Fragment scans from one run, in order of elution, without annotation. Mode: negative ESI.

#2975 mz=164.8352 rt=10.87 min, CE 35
164.8356/100,121.0285/9,147.0603/5,147.0667/5,120.0839/4,120.0776/3,75.0077/2,121.0810/2,149.0088/1,82.0399/1,121.0874/1

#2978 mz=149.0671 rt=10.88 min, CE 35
149.0673/100,59.0127/22,101.0231/7,71.0127/5,106.0399/4,83.0128/4,78.9419/3,63.0497/3

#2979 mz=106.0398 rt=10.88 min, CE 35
106.0399/100,65.0133/16,64.0181/11,59.9953/1,79.0289/1,61.0423/1

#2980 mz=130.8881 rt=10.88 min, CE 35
130.8882/100,87.0440/2,89.0133/2,65.0133/1

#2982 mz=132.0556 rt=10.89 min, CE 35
91.0290/100,132.0557/74,67.0290/45,105.0446/25,81.0445/17,77.0134/12,65.0133/9,64.8933/7

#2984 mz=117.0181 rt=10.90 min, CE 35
73.0283/100,117.0182/21,99.0076/10,90.0086/6,99.9247/3,71.0127/1,50.0096/1

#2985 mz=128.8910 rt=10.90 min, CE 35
128.8911/100,85.0283/4

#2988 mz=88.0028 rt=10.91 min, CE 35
88.0028/100,59.9139/8,73.1035/7

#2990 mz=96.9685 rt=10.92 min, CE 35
74.2711/100,68.2193/96,74.2995/95,71.1505/93,83.0369/89,71.3706/85,54.5713/85,71.1773/83,93.5841/81,59.3064/79,85.0187/79,69.3425/78,51.1459/77

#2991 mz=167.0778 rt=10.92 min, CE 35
149.0672/100,122.0844/83,80.9640/50,132.8668/33,167.0779/27,79.9562/3,120.0687/2,104.0738/2,89.0417/2

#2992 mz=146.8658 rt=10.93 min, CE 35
146.8659/100,61.9872/1

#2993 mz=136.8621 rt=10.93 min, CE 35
136.8618/100,93.0333/1,77.0119/1,78.9176/1,99.9248/1,75.0075/1,73.0196/1

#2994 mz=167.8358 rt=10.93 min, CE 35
132.8669/100,167.8359/17,80.9639/4

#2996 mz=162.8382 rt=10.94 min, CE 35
162.8383/100,121.0508/1

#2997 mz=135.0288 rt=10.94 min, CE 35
75.0076/100,135.0289/50,89.0232/12,72.9919/8,59.0127/7,71.0126/3,117.0183/2,87.0075/2,73.6452/1

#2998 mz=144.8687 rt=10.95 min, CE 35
144.8688/100,118.0400/3,101.0596/1,114.0186/1,83.0490/1

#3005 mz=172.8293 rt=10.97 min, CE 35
172.8299/100,154.9465/26,111.0804/13,136.8618/10,132.0557/6,129.0546/4,65.0133/4,111.0441/3,138.8593/3,146.0351/3,119.0239/3,155.0343/3,91.0288/2,85.0645/2,67.0289/2,146.0713/2,105.0446/2,61.9871/2,87.0190/2,129.0911/2,114.9193/2,106.0401/2

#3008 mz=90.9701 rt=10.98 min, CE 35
90.9702/100,74.9896/15,50.0025/10,75.9611/3,64.0181/3,59.9662/2,65.0335/1

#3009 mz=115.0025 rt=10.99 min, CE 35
71.0127/100,115.0026/7,71.0490/5,73.0394/3,107.0035/1,73.0948/1,73.0675/1

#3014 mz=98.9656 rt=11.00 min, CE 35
63.3133/100,74.3107/97,74.4313/96,74.3597/91,77.7999/89,82.4972/86,74.4289/84,71.2632/83,74.2747/82,65.5678/79,68.3410/70

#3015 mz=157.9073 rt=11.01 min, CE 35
61.9872/100,157.9075/71,92.0494/5,114.0231/1

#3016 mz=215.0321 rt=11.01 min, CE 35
66.9649/100,149.1155/59,65.9570/52,147.1000/39,144.0082/34,144.0001/22,93.0526/17,142.9965/17,138.0385/15,159.0109/14,92.0492/12,188.8792/10,157.0611/10,127.0755/9,79.9561/8,109.0646/8,153.0547/7,171.0661/7,171.0193/6,94.0366/6,158.0074/4,73.0280/4

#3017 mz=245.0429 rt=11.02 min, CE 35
245.0431/100,152.9949/87,78.9578/60,171.0057/38,96.9684/5,128.8908/3,92.9267/2,132.8854/1

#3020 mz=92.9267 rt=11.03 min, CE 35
92.9268/100,65.0133/3,73.0102/2,65.9973/2

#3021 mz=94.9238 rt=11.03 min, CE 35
76.9688/100,94.9239/13

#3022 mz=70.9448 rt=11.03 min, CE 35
70.9449/100,51.2047/5,56.0196/5

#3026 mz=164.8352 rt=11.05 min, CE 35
164.8356/100,121.0285/7,147.0603/4,147.0667/4,120.0840/3,120.0778/2,149.0087/1,75.0076/1,121.0809/1,82.0399/1,61.9871/1

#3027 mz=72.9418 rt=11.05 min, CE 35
72.9419/100,69.5928/8,70.5499/7,63.9558/7,50.9158/7,57.3751/7,65.7452/7,63.9470/6

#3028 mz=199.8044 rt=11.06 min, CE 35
162.8383/100,199.8045/96,164.8354/89

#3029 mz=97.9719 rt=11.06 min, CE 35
97.9708/100,61.9872/78,81.9522/32,60.9919/29

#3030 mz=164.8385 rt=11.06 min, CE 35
164.8355/100,121.0284/7,147.0602/4,147.0667/3,120.0838/3,120.0775/2,121.0808/1,75.0076/1,61.9870/1,149.0083/1,82.0397/1

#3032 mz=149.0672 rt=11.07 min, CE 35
149.0672/100,59.0126/15,106.0398/7,57.0334/4,58.9072/4

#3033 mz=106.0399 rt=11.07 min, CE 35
106.0399/100,65.0133/16,64.0181/11,59.9953/2,79.0290/1,80.0930/1

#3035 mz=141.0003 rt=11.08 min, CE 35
97.0396/100,63.9613/71,141.0008/61,66.9964/22,67.0567/19,114.0088/19,89.0317/18,69.9414/16

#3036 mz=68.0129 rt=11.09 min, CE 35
68.0130/100,50.0024/31,65.9974/2,61.9410/2,65.8856/1,59.1385/1,53.3343/1,50.8941/1,60.0005/1,55.8788/1

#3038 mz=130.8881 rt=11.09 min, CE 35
130.8882/100,87.0440/2,89.0133/1

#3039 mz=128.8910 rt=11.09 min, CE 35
128.8911/100,85.0283/3

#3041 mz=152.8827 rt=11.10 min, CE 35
94.9239/100,92.9268/53,109.0647/3,94.9559/3,78.9579/3,82.0288/2,92.9588/2,73.0104/2,95.9749/2,126.9248/2,53.0830/2,73.0036/2,50.0099/1,70.0054/1

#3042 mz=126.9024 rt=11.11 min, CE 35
126.9025/100,76.5988/3,104.8277/3,59.8682/3,107.0156/3,76.2841/3,86.2528/3,120.3529/3,55.3373/3,83.5835/3,123.6944/2

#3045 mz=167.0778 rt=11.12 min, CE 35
132.8669/100,149.0672/79,122.0844/62,80.9640/51,167.0779/21,79.9562/4,104.0739/1,120.0687/1,92.9270/1

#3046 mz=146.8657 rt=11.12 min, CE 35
146.8658/100,61.9872/4,105.0446/1,87.0075/1,85.0283/1,65.0134/1

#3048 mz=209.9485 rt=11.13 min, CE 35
61.9871/100,209.9486/49,141.0005/3,156.0117/2

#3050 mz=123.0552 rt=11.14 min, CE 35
123.0553/100,81.0446/58,95.0127/19,82.0285/17,79.9561/15,60.9918/15,58.0286/14,64.0180/11,79.0289/10,91.0161/9,90.0554/9

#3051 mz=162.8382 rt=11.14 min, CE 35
162.8383/100,121.0507/1

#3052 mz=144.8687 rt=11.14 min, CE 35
144.8687/100,118.0400/6,101.0597/3,83.0491/1,62.9759/1,128.8410/1,117.0798/1

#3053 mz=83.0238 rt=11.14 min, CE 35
83.0239/100,66.9580/1,72.9408/1,69.9069/1

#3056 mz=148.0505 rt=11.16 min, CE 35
148.0506/100,146.0965/52,92.0493/46,106.0399/42,65.0132/33,83.8939/19,83.9874/18,73.9815/17,93.9526/17,83.0337/16

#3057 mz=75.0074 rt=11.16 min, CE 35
75.0076/100,59.9661/10,72.9920/5,67.1961/3,67.1823/2,55.2886/2,70.0348/2,58.0058/2,58.8968/2

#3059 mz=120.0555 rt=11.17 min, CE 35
61.9872/100,120.0556/59,79.0289/3,82.0264/2,102.9529/2,67.0375/2

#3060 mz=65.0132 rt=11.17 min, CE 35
65.0133/100,64.0055/2,64.9691/2

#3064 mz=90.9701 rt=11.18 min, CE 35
90.9702/100,74.9896/14,50.0025/4,64.0181/1,59.9660/1

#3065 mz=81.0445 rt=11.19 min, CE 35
81.0446/100,65.0133/18,64.0181/6

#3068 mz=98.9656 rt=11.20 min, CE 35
51.0340/100,62.9549/99,59.9424/96,71.1052/95,67.0626/93,62.9569/91

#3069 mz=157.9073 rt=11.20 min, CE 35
61.9872/100,157.9074/72,92.0494/64,81.9757/5,78.9176/5,80.9679/5,131.0354/4,90.9701/3,113.8928/3,127.8691/3,94.0560/3,114.0229/2,65.0132/2,97.0649/2,93.0335/2,67.9059/1,93.0119/1,131.0435/1

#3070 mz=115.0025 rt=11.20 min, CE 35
71.0126/100,115.0024/10,59.0126/4,71.0490/3,74.9925/2,73.0396/2,73.0361/1,73.0931/1

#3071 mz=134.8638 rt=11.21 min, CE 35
134.8643/100,75.0075/1

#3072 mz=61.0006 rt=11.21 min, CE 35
60.9919/100

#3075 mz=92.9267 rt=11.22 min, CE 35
92.9269/100,65.0133/21,73.0103/14,65.9973/6,74.9895/5,90.9702/4,66.0166/3,65.0385/3,66.0086/3,69.9726/2,69.9434/2

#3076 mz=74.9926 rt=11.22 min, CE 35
74.9926/100,59.9661/3,72.9920/1,67.0187/1,50.0324/1

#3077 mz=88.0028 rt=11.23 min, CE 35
88.0027/100,73.0984/13

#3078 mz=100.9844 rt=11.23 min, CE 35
56.9946/100,58.0286/78,74.9927/58,60.9919/55,55.0177/21,57.0334/19,73.0284/19,50.9796/18,84.9498/17,61.9443/16

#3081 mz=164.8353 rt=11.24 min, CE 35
121.0284/100,90.9702/72,164.8354/50,149.0088/12,75.0076/12,82.0399/8,129.0184/4,90.9324/3,72.9919/3,61.9871/2,87.0075/2,106.9424/2,73.1066/1,56.9947/1,153.9713/1,59.0126/1,80.9736/1,79.9564/1,127.0599/1,106.9126/1,124.0446/1

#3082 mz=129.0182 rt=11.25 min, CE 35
85.0283/100,129.0185/14,118.0001/3,67.0118/3

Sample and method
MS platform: Q Exactive
Study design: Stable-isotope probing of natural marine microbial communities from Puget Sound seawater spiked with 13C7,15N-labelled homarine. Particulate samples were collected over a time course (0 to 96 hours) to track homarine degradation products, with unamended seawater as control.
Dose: 90 nM
Time: 24 hours
Setting: Puget Sound seawater, 8 m depth, summer
Material: marine particulate matter on filter
Latitude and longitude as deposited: 48.15 N, 123.01 W
Treatment: 13C7,15N-labelled homarine
Method: HILIC negative mode DDA
Study: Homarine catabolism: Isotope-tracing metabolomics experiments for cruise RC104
